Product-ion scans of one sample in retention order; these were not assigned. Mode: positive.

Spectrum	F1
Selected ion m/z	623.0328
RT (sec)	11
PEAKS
125.9881[3.6], 248.9796[4.1], 269.9377[5.0],
290.9266[4.4], 292.0078[3.6], 311.9493[3.8],
331.9562[5.7], 333.9480[5.5], 351.9593[4.7],
353.9507[6.7], 393.9725[8.5], 413.9758[8.0],
415.9703[9.2], 455.9865[12.3], 457.9870[4.6],
475.9908[17.4], 477.9896[34.9], 478.9749[4.7],
519.9970[3.6], 540.0060[94.5], 558.0186[24.2],
559.0158[4.9], 623.0310[100.0]

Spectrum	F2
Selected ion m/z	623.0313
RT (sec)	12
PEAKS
125.9921[4.2], 243.9337[4.2], 247.9250[4.8],
274.9288[4.2], 287.9463[5.5], 289.9443[6.1],
351.9576[4.0], 353.9525[8.2], 365.1359[3.9],
373.9638[9.6], 393.9677[13.6], 413.9802[10.2],
415.9674[14.8], 455.9901[23.3], 457.9821[7.5],
475.9949[21.3], 477.9879[32.0], 478.9897[3.9],
540.0024[90.6], 541.0153[7.1], 558.0187[25.7],
602.0293[5.0], 623.0323[100.0]

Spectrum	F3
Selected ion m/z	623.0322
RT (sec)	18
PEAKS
186.9653[3.8], 248.9803[6.7], 288.9267[4.9],
309.9537[5.8], 331.9536[12.9], 351.9546[4.4],
353.9538[5.1], 371.9702[6.0], 391.9739[6.6],
393.9666[22.3], 395.9707[5.3], 413.9723[5.2],
415.9707[11.1], 416.9611[3.6], 455.9849[11.7],
457.9778[5.4], 475.9947[19.4], 477.9850[18.4],
478.9953[4.5], 540.0040[74.3], 541.0104[8.6],
542.0143[4.6], 558.0117[15.9], 623.0321[100.0]

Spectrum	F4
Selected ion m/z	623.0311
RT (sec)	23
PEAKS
248.9160[4.3], 289.9413[6.5], 291.9381[5.6],
309.9478[3.9], 331.9539[9.8], 350.9590[4.0],
351.9578[10.1], 352.9438[4.5], 390.9439[4.4],
393.9732[20.6], 394.9704[4.0], 411.9783[4.8],
413.9767[12.2], 415.9737[8.3], 433.9886[4.5],
455.9868[13.8], 457.9857[6.5], 475.9871[24.0],
477.9875[35.8], 478.9922[7.8], 540.0074[98.0],
541.0065[20.0], 558.0184[36.2], 623.0323[100.0]

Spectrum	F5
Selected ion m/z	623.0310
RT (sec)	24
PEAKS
267.9395[5.7], 287.9511[4.0], 289.9423[8.1],
291.9399[3.8], 331.9551[14.6], 337.0974[5.5],
351.9516[4.7], 371.9642[4.6], 373.9642[4.2],
393.9678[14.5], 413.9807[10.9], 415.9733[9.7],
455.9833[7.4], 475.9951[18.7], 476.9973[3.6],
477.9898[35.7], 494.0035[3.7], 540.0062[80.8],
541.0030[9.1], 558.0171[20.8], 559.0265[5.1],
602.0183[5.7], 623.0309[100.0]

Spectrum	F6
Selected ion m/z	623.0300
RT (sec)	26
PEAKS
269.9336[4.7], 274.9344[5.3], 287.9371[3.8],
289.9384[8.6], 292.9187[5.4], 331.9548[16.8],
393.9702[21.3], 411.9821[4.3], 413.9798[6.3],
415.9749[4.6], 455.9972[11.8], 457.9788[5.9],
475.9886[9.6], 477.9904[27.3], 478.9916[3.6],
540.0080[90.3], 541.0151[5.9], 558.0145[26.6],
602.0248[3.4], 623.0298[100.0]

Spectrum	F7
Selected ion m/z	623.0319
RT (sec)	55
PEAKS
204.9595[4.5], 229.9264[4.3], 269.9396[5.4],
289.9438[7.5], 290.9319[5.5], 291.9380[4.1],
329.9539[4.6], 331.9311[6.7], 333.9561[5.4],
351.9598[7.6], 353.9580[4.3], 391.9820[5.2],
393.9697[28.3], 413.9751[17.8], 416.9601[4.2],
455.9890[12.8], 457.9879[5.1], 475.9906[23.0],
477.9909[36.0], 478.9860[8.9], 479.9865[5.9],
494.0084[4.5], 495.9860[4.6], 540.0067[79.8],
541.0118[9.6], 558.0189[36.9], 623.0328[100.0]

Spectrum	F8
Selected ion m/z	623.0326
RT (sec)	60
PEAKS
167.9366[5.3], 186.9625[5.1], 245.9326[4.9],
287.9458[4.1], 289.9426[10.9], 329.9604[4.2],
331.9536[10.8], 351.9539[5.7], 354.9335[3.9],
373.9668[5.4], 391.9772[5.2], 393.9708[11.3],
411.9804[3.8], 413.9761[11.7], 415.9664[12.3],
455.9356[4.7], 455.9909[10.2], 475.9937[14.1],
477.9907[36.8], 478.9848[4.3], 539.9490[5.4],
540.0050[100.0], 541.0038[10.6], 558.0167[25.4],
623.0300[97.1]

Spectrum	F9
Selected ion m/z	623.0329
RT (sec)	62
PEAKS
125.9904[7.9], 243.9371[4.7], 269.9346[3.6],
287.9501[4.9], 289.9455[9.9], 290.9260[4.4],
292.9229[6.5], 309.9512[4.4], 329.9584[3.8],
331.9552[6.9], 332.9402[4.1], 333.9501[3.9],
351.9570[8.6], 352.9395[4.1], 391.9880[4.4],
393.9707[16.6], 413.9737[7.3], 415.9711[6.9],
455.9843[22.4], 457.9749[6.3], 475.9901[14.7],
477.9926[28.3], 520.0112[3.6], 539.5491[3.6],
540.0078[74.9], 541.0131[8.0], 542.0004[3.9],
558.0156[23.4], 623.0333[100.0]

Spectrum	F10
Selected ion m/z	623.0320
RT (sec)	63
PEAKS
168.0026[4.1], 186.9655[4.0], 247.9382[4.7],
248.9766[4.1], 269.9379[4.9], 290.9271[6.0],
291.9376[5.7], 311.9557[4.3], 331.9549[12.5],
332.9577[4.0], 351.9602[7.1], 373.9613[5.2],
393.9740[22.1], 413.9757[15.4], 415.9693[13.8],
455.9847[18.3], 475.9956[16.0], 477.9864[38.7],
478.9734[4.4], 540.0056[88.6], 541.0042[9.7],
558.0140[30.7], 559.0251[4.4], 602.0163[4.9],
623.0325[100.0]

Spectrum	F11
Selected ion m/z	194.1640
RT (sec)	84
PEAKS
80.0485[20.9], 94.0642[10.5], 98.0756[4.8],
104.0482[8.6], 106.0681[7.1], 108.0428[40.3],
108.0795[7.5], 110.0593[18.8], 111.0906[88.6],
112.0941[12.7], 125.1064[100.0], 126.1132[77.9],
132.0467[5.0], 136.0370[19.8], 138.0660[4.6],
194.1652[21.7]

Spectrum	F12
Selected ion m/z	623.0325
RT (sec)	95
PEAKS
191.9585[3.3], 292.9280[3.1], 309.9514[4.0],
329.9562[4.1], 331.9566[6.6], 332.9380[3.7],
351.9558[7.8], 353.9533[5.8], 391.9756[3.6],
393.9682[18.2], 395.9644[4.0], 413.9735[9.1],
415.9747[13.8], 455.9899[5.9], 475.9948[15.8],
477.9880[25.3], 540.0059[70.4], 541.0007[9.1],
558.0178[27.7], 623.0333[100.0]

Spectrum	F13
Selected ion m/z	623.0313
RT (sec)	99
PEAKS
206.9688[5.0], 267.9389[4.2], 269.9343[4.0],
289.9443[7.0], 291.9380[4.7], 329.9624[4.3],
331.9529[5.5], 351.9572[12.3], 353.9496[5.2],
373.9623[4.8], 393.9693[23.1], 395.9644[3.6],
413.9795[7.0], 415.9739[15.5], 416.9610[4.7],
455.9847[12.7], 457.9855[9.4], 475.9929[20.2],
477.9886[34.6], 478.9976[6.6], 519.9956[4.9],
539.9338[4.2], 540.0051[73.6], 541.0140[15.6],
542.0111[7.2], 558.0172[34.5], 559.0251[7.6],
623.0297[100.0]

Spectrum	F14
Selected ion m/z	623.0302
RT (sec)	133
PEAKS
227.9607[3.8], 229.9189[3.7], 287.9462[3.8],
290.9279[5.0], 333.9425[4.7], 336.9455[5.3],
351.9626[3.5], 391.9704[3.7], 393.9710[22.8],
395.9599[3.6], 413.9765[9.7], 414.9780[4.6],
415.9763[5.3], 416.9633[4.9], 455.9867[12.6],
457.9861[5.1], 475.9879[14.8], 477.9891[30.5],
478.9881[4.6], 540.0055[100.0], 541.0099[9.5],
558.0195[16.7], 559.0218[4.0], 623.0347[94.0]

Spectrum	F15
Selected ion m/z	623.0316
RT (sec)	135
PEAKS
246.9199[4.2], 269.9398[3.8], 289.9439[6.1],
310.9326[4.2], 331.9525[14.8], 333.9432[5.9],
349.9601[4.7], 352.9421[3.7], 393.9680[16.9],
395.9662[9.6], 413.9742[11.8], 415.9720[15.8],
455.9914[16.8], 457.9809[6.7], 475.9944[18.3],
477.9916[25.9], 478.9826[4.8], 520.0034[4.3],
540.0054[83.2], 541.0159[9.4], 558.0177[36.0],
559.0205[4.9], 623.0328[100.0]

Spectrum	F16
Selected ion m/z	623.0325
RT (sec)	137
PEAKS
125.9904[3.4], 269.9347[3.6], 287.9611[3.9],
289.9453[5.1], 291.9362[5.1], 329.9577[3.8],
331.9551[10.5], 351.9553[7.7], 368.8561[4.1],
373.9588[3.6], 393.9687[12.2], 413.9785[9.5],
415.9719[9.7], 416.9513[4.7], 455.9836[9.7],
456.9913[4.2], 457.9864[6.3], 475.9931[22.6],
477.9913[34.9], 478.9916[8.9], 540.0086[76.8],
541.0099[14.3], 558.0182[32.3], 559.0192[6.7],
623.0327[100.0]

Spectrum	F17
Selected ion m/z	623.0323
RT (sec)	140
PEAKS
125.9880[7.7], 237.1069[4.3], 245.9326[6.1],
247.9323[4.9], 289.9413[9.1], 309.9499[4.5],
311.1454[5.2], 331.9551[9.8], 333.9509[6.3],
353.9565[5.3], 373.9698[5.2], 391.9706[6.1],
393.9709[19.3], 396.9659[7.7], 413.9757[14.2],
415.9704[22.7], 416.9545[5.6], 455.9863[27.7],
475.9952[19.4], 477.0002[4.6], 477.9904[36.1],
540.0053[97.3], 541.0020[15.0], 558.0157[35.6],
559.0161[5.2], 623.0336[100.0]

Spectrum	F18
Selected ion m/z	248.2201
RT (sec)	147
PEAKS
88.0737[7.8], 97.0635[4.3], 105.0704[4.7],
106.0848[17.8], 107.0862[4.5], 129.0663[4.6],
157.0886[5.7], 188.0686[7.3], 191.0650[4.0],
201.1120[4.0], 202.0850[27.4], 203.0927[48.9],
204.0940[13.8], 205.0443[6.2], 213.0766[5.4],
218.1100[4.1], 230.0815[33.5], 231.0881[100.0],
232.0911[9.4], 246.1120[4.0]

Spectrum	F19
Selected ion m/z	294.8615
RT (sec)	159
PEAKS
85.0621[8.9], 99.0428[16.2], 102.0905[13.5],
115.0391[8.4], 123.0399[16.2], 123.0798[13.7],
123.1153[36.9], 126.0544[8.1], 143.0930[28.7],
144.0640[11.2], 145.0485[55.2], 155.0456[7.1],
156.1007[10.1], 159.0661[24.6], 162.0744[10.2],
169.0981[5.9], 177.0534[10.0], 179.0688[6.3],
191.0666[6.2], 195.0947[7.7], 201.0661[6.5],
202.1060[100.0], 207.0972[6.8], 209.1284[6.3],
216.1218[43.3], 217.1229[7.3], 218.1211[7.0],
227.1393[16.7], 228.1166[7.9], 235.0912[9.6],
237.1091[30.6], 242.1357[7.5], 245.1511[20.4],
284.1855[10.4], 293.1077[5.4], 293.1378[11.6]

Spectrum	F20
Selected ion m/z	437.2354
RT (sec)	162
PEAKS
253.1058[5.5], 265.1068[14.4], 267.1273[10.1],
437.2354[100.0]

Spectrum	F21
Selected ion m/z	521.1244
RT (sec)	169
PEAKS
151.0733[1.7], 156.0098[2.1], 169.0844[2.0],
209.0776[2.1], 237.1101[2.2], 239.1232[2.4],
267.1193[5.3], 271.1154[2.5], 278.1112[1.7],
281.0978[1.7], 281.1298[3.0], 295.1109[2.3],
305.1413[4.9], 308.1263[2.7], 333.1381[2.8],
334.1428[11.8], 335.1241[2.6], 336.1211[15.3],
337.1274[5.0], 338.1395[2.6], 353.1592[2.7],
457.0659[1.8], 459.0698[2.3], 475.1170[4.0],
477.1327[4.4], 478.1085[18.3], 479.1066[6.5],
480.1126[14.2], 481.1183[2.7], 506.1008[56.0],
507.1044[18.5], 508.0998[51.4], 509.1090[6.5],
510.1073[7.1], 519.2323[2.0], 521.1248[100.0]

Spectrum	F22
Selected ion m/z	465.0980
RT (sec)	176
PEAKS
294.1119[49.3], 295.1194[90.7], 296.1227[19.1],
365.1488[10.2], 366.1508[3.2], 465.0976[100.0]

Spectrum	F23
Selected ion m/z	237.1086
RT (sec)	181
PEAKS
105.0448[4.2], 105.0719[3.8], 107.0468[3.1],
119.0880[3.2], 123.0417[3.8], 125.0563[8.8],
133.1001[3.1], 135.0826[3.9], 142.0760[4.9],
145.1042[3.1], 149.0616[3.7], 151.0384[11.9],
154.0586[5.2], 176.0479[3.9], 181.0699[5.2],
182.0633[9.2], 190.0621[3.9], 191.0696[100.0],
192.0722[18.8], 217.0859[9.8], 218.0966[2.9],
235.0975[12.9]

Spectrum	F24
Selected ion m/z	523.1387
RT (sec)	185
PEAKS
122.0586[3.0], 189.0886[1.1], 190.0862[0.9],
191.0695[1.8], 192.0674[1.2], 203.0678[2.6],
203.1046[2.2], 204.0763[1.1], 204.1092[1.0],
205.1199[1.7], 217.0845[2.1], 230.1161[2.9],
231.0999[2.4], 232.1085[7.9], 233.1154[2.1],
241.0041[1.3], 243.0021[0.9], 245.0228[1.1],
257.0227[1.2], 279.1187[0.9], 335.1486[1.6],
345.0746[0.9], 349.1178[1.6], 352.1531[4.7],
353.1612[19.3], 354.1653[3.8], 355.1664[1.4],
419.0551[4.7], 420.0583[1.1], 421.0542[2.4],
422.0596[0.8], 423.1890[4.7], 424.1954[1.5],
505.1259[1.5], 507.1226[1.1], 523.1392[100.0]

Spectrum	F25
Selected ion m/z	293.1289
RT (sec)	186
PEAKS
81.0692[4.4], 121.0988[3.3], 123.0785[8.2],
123.1159[4.8], 137.0599[2.8], 144.0587[2.5],
145.0502[5.7], 159.0667[2.5], 172.0505[3.8],
174.0672[5.2], 185.0559[2.6], 186.0677[9.3],
187.0739[4.6], 202.0622[38.8], 202.1005[3.9],
203.0703[2.6], 213.0531[2.5], 215.0695[5.9],
216.0731[2.8], 217.0484[5.3], 217.0845[20.0],
218.0890[5.4], 227.0701[4.7], 229.0462[6.4],
230.0557[32.3], 231.0598[4.8], 236.0546[55.6],
237.0565[10.0], 237.1108[3.0], 243.0628[5.4],
245.0801[100.0], 246.0825[15.6], 247.0825[2.9],
273.0756[12.3], 291.1249[3.3], 293.1268[32.2]

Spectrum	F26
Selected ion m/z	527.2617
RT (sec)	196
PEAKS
123.0420[7.3], 131.0732[3.6], 137.0600[3.6],
169.0904[4.5], 181.0821[8.5], 188.0718[4.7],
205.1205[4.0], 209.0832[5.2], 210.0835[3.8],
216.1096[3.5], 225.0726[3.4], 230.1169[27.2],
231.0089[3.4], 231.0992[7.5], 231.1178[7.4],
248.1270[23.7], 251.1171[4.2], 255.1125[5.5],
265.1217[4.8], 267.1210[16.6], 269.1354[6.0],
271.1176[4.0], 275.1246[81.8], 276.1298[11.5],
277.1025[4.5], 277.1406[9.1], 281.1379[7.7],
283.1527[5.1], 291.1571[3.6], 297.1568[4.9],
300.1517[3.7], 327.1451[4.9], 461.2380[4.3],
479.2577[8.1], 507.2385[6.3], 525.2563[100.0]

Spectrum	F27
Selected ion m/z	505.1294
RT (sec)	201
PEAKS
203.0955[1.4], 306.1482[1.7], 307.1537[1.2],
320.1267[4.2], 321.1319[1.1], 334.1430[40.4],
335.1505[45.9], 336.1546[10.9], 337.1609[3.0],
405.1790[8.2], 406.1862[1.8], 505.1284[100.0]

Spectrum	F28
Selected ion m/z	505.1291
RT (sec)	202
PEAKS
123.0400[2.3], 185.0822[1.2], 187.0633[1.2],
197.0782[1.3], 203.0915[1.5], 205.0817[1.3],
209.0772[2.2], 216.0976[1.3], 229.1013[1.2],
230.1156[1.6], 246.1103[4.6], 251.1233[1.8],
253.1017[1.3], 253.1442[1.6], 270.1129[1.3],
306.1552[1.4], 320.1217[1.5], 334.1429[33.4],
335.1503[59.4], 336.1557[18.5], 337.1664[15.1],
338.1689[3.2], 341.1607[1.6], 405.1809[8.2],
407.1934[2.7], 492.2256[1.3], 505.1287[100.0]

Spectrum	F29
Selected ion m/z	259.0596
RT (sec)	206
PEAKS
95.0837[3.1], 97.0639[4.5], 107.0844[2.6],
111.0775[2.4], 113.0543[3.5], 115.0527[4.1],
123.0445[2.6], 133.0621[7.2], 137.0592[3.5],
137.0971[2.5], 143.0472[5.9], 145.0943[2.3],
147.0794[3.0], 160.0556[3.0], 161.0577[23.4],
162.0602[2.6], 167.0663[2.4], 171.0442[7.6],
172.0458[3.9], 173.0551[4.8], 175.0336[4.5],
175.0770[10.7], 175.1110[2.5], 176.0464[2.6],
176.0812[3.0], 185.0588[5.7], 187.0750[3.7],
189.0565[4.9], 203.0704[3.3], 217.0484[100.0],
218.0509[11.2], 219.0527[3.2], 259.0595[18.1]

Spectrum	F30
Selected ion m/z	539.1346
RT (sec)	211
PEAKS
123.0399[73.8], 123.0797[45.6], 136.0739[39.5],
211.0927[42.3], 223.0903[41.1], 230.1132[100.0],
235.1312[60.9], 245.1142[89.5], 246.1139[60.5],
247.1279[38.3], 253.1371[58.9], 255.1338[35.1],
262.1453[78.6], 265.1182[47.6], 267.1186[80.2],
269.1352[37.1], 279.1223[58.9], 279.1585[39.1],
281.1335[75.0], 285.0948[36.7], 293.1400[47.6],
295.1182[62.5], 295.1505[79.4], 305.1508[36.7],
307.1546[44.4], 309.1663[66.5], 311.1421[50.4],
330.2049[33.9], 358.2018[53.2], 407.0529[36.3],
479.1182[39.9], 485.0952[37.9], 503.1098[46.4],
505.1144[53.2], 507.2507[71.4], 537.2217[37.1]

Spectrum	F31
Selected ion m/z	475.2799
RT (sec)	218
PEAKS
81.0701[2.8], 114.0536[2.2], 115.0402[2.4],
123.0422[5.0], 123.0788[3.0], 146.0579[7.4],
159.0648[4.1], 181.0807[2.1], 203.1081[3.4],
215.1089[2.0], 216.1216[6.8], 217.1237[2.0],
229.1086[3.1], 230.1168[100.0], 231.1135[10.7],
232.1317[2.3], 245.1163[12.7], 246.1146[3.9],
247.1300[2.5], 255.1238[3.3], 258.1693[13.1],
259.1742[2.2], 262.1490[2.1], 284.1645[4.0],
298.1852[2.5], 316.1915[7.0], 344.1849[2.5],
431.2277[3.5], 443.2520[4.0], 445.2672[2.1],
473.2578[5.9], 475.2810[33.5]

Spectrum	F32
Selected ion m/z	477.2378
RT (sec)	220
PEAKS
99.0431[5.6], 109.0639[3.8], 115.0733[4.2],
120.0768[6.9], 123.0399[5.1], 146.0595[6.5],
175.1464[3.4], 179.0661[3.6], 200.0739[4.3],
203.0718[4.0], 203.0988[4.4], 209.0449[3.8],
214.0828[3.8], 215.0703[3.4], 228.0998[3.1],
229.1052[3.6], 230.1166[67.2], 231.1198[26.5],
234.1213[3.1], 237.1136[5.0], 241.1097[3.3],
245.1242[4.1], 248.1231[3.5], 251.1296[3.8],
255.1199[4.1], 263.1248[3.2], 265.1084[3.7],
271.1547[5.9], 307.1292[3.1], 349.1343[3.2],
417.2295[3.1], 431.2321[15.1], 432.2331[5.8],
475.2148[4.8], 475.2779[24.5], 477.2394[100.0]

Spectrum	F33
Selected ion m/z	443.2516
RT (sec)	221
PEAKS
123.0386[3.1], 163.0676[2.1], 167.1062[2.0],
183.0637[2.8], 195.1004[2.1], 197.0752[2.4],
223.0929[2.9], 229.1069[2.3], 230.1164[100.0],
231.1202[12.1], 232.1282[4.1], 239.0853[2.0],
397.2489[12.3], 398.2557[2.4], 443.2542[65.0]

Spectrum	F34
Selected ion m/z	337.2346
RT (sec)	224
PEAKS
97.0634[5.8], 121.0613[4.4], 123.0788[9.0],
145.0639[5.1], 151.0350[6.5], 152.0384[6.9],
153.0438[4.1], 165.0537[6.9], 166.0213[4.4],
179.0265[4.3], 181.0467[4.3], 182.0522[5.3],
191.0717[4.3], 207.1082[5.0], 209.0446[40.4],
210.0459[62.4], 211.0497[100.0], 212.0505[9.4],
220.0298[7.8], 221.0319[6.3], 261.1512[4.7],
277.1443[7.1], 279.1119[5.0], 317.1759[4.6],
319.2237[8.7], 337.2349[27.9]

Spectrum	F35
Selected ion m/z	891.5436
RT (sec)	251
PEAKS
86.0948[5.5], 199.1431[6.1], 209.0789[3.1],
256.2023[3.0], 284.1959[11.8], 285.1985[2.3],
341.2509[2.8], 369.1868[5.8], 369.2491[31.7],
370.2542[5.5], 383.2643[5.8], 412.2516[3.4],
426.2722[46.2], 427.2740[8.8], 440.2904[3.9],
468.2817[7.4], 469.2802[2.2], 482.3358[4.4],
483.3308[5.8], 497.3091[3.6], 511.3240[100.0],
512.3272[22.0], 513.3262[3.7], 553.2717[3.1],
567.3579[12.0], 568.3552[3.3], 633.4373[3.4],
638.3268[7.1], 652.4024[14.6], 653.4071[4.5],
751.4717[19.5], 752.4789[6.4], 836.4769[2.5],
879.5075[5.6], 880.5070[4.1], 889.4503[2.5]

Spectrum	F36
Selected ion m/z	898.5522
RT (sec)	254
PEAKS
115.0738[8.3], 123.0406[11.3], 163.0722[5.6],
199.1408[8.7], 253.1017[8.2], 255.1156[6.1],
270.1401[13.6], 284.1928[12.4], 313.1602[5.5],
353.1549[7.3], 369.2491[22.7], 383.2101[16.9],
412.2578[5.9], 426.2691[64.9], 427.2784[5.0],
440.2886[8.7], 459.2244[5.4], 468.2843[14.1],
483.3329[5.9], 497.2327[5.7], 497.3116[13.1],
511.2531[5.3], 511.3268[100.0], 512.3267[37.3],
513.3297[8.9], 525.2474[5.1], 527.2495[5.1],
541.2630[5.6], 567.3437[15.4], 568.3583[7.7],
633.4368[6.2], 652.3978[10.2], 653.3975[6.7],
751.4711[18.0], 752.4799[6.3], 895.4729[6.7]

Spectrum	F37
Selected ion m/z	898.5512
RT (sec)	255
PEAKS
86.0950[2.3], 199.1452[3.4], 284.1419[2.2],
284.1962[11.5], 285.1972[2.5], 298.2126[2.3],
369.1909[9.1], 369.2493[26.1], 370.2527[6.1],
383.2603[2.5], 426.2702[51.4], 427.2737[14.0],
454.3012[2.3], 482.3001[7.2], 483.3300[6.0],
484.3244[2.4], 511.3243[100.0], 512.3275[27.3],
513.3279[4.3], 553.2772[3.0], 581.3637[12.1],
582.3677[3.9], 633.4295[4.1], 634.4312[2.2],
652.3448[6.3], 666.4152[11.1], 667.4185[5.4],
765.4882[14.2], 766.4922[6.5], 767.4962[2.1],
850.4872[2.3], 879.5068[6.0]

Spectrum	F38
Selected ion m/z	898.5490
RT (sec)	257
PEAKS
123.0401[4.1], 199.1407[6.8], 270.1772[5.2],
284.1969[17.9], 313.1859[4.3], 355.2372[6.0],
369.1931[10.2], 369.2491[25.2], 370.2008[5.6],
370.2538[7.2], 383.1998[5.7], 383.2650[5.8],
412.2533[21.1], 413.2572[6.9], 426.2707[63.5],
427.2738[13.3], 454.3025[6.1], 482.2974[11.9],
483.3171[5.8], 497.3068[24.9], 498.3077[6.6],
511.3230[100.0], 512.3288[26.4], 513.3278[7.2],
553.2761[4.7], 581.3622[13.6], 582.3677[8.5],
633.4341[6.7], 652.3466[8.9], 653.3470[4.4],
666.4176[20.1], 667.4182[6.0], 765.4844[18.0],
766.4923[8.9], 850.4819[4.6], 879.5136[8.4]

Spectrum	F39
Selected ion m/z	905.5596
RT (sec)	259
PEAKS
123.0423[4.5], 197.0775[4.5], 239.1265[3.7],
253.1075[3.8], 255.1221[4.4], 284.1381[4.3],
284.1949[15.9], 369.2502[28.8], 370.2508[7.1],
383.2069[16.7], 411.1968[4.2], 411.2308[5.8],
426.2699[61.8], 427.2732[8.0], 441.2036[4.2],
443.2412[11.3], 444.2502[4.2], 465.2245[61.7],
466.2284[21.9], 482.2951[5.6], 483.3279[7.2],
511.3241[100.0], 512.3248[33.4], 513.3265[4.0],
518.2133[4.3], 567.2881[4.0], 581.3661[20.3],
582.3799[5.9], 633.4422[5.1], 666.3644[9.4],
666.4164[19.5], 667.3593[6.3], 667.4270[8.1],
765.4886[21.6], 766.4938[6.1], 903.4446[3.7]

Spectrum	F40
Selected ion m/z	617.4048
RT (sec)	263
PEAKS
95.0854[14.0], 123.0406[70.0], 123.0796[22.9],
135.0773[17.3], 137.0586[32.4], 137.0939[15.7],
139.0712[29.6], 163.0707[22.3], 165.0502[16.2],
175.1472[16.1], 177.0865[29.6], 181.0822[40.2],
193.1239[15.6], 197.0759[51.4], 209.0803[38.8],
211.0980[19.1], 223.0906[31.0], 235.1353[14.3],
251.1217[17.7], 255.1245[18.8], 269.1338[16.1],
281.1012[14.9], 301.1146[14.8], 307.1856[19.1],
309.1354[18.8], 309.1660[27.5], 311.1473[34.4],
313.1619[23.0], 329.1569[19.6], 331.1870[100.0],
332.1911[20.5], 333.1702[15.7], 341.1609[18.3],
455.9741[14.1], 478.0049[23.7], 540.0021[40.4]

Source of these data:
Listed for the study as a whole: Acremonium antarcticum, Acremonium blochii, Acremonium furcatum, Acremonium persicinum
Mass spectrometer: impact HD
Preparation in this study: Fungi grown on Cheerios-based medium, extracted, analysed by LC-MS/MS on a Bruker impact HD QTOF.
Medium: Cheerios-based medium
Method: LC-MS/MS, Bruker impact HD
Project: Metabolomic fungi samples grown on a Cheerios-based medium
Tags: Metabolomic, fungi, Microbes, Cheerios
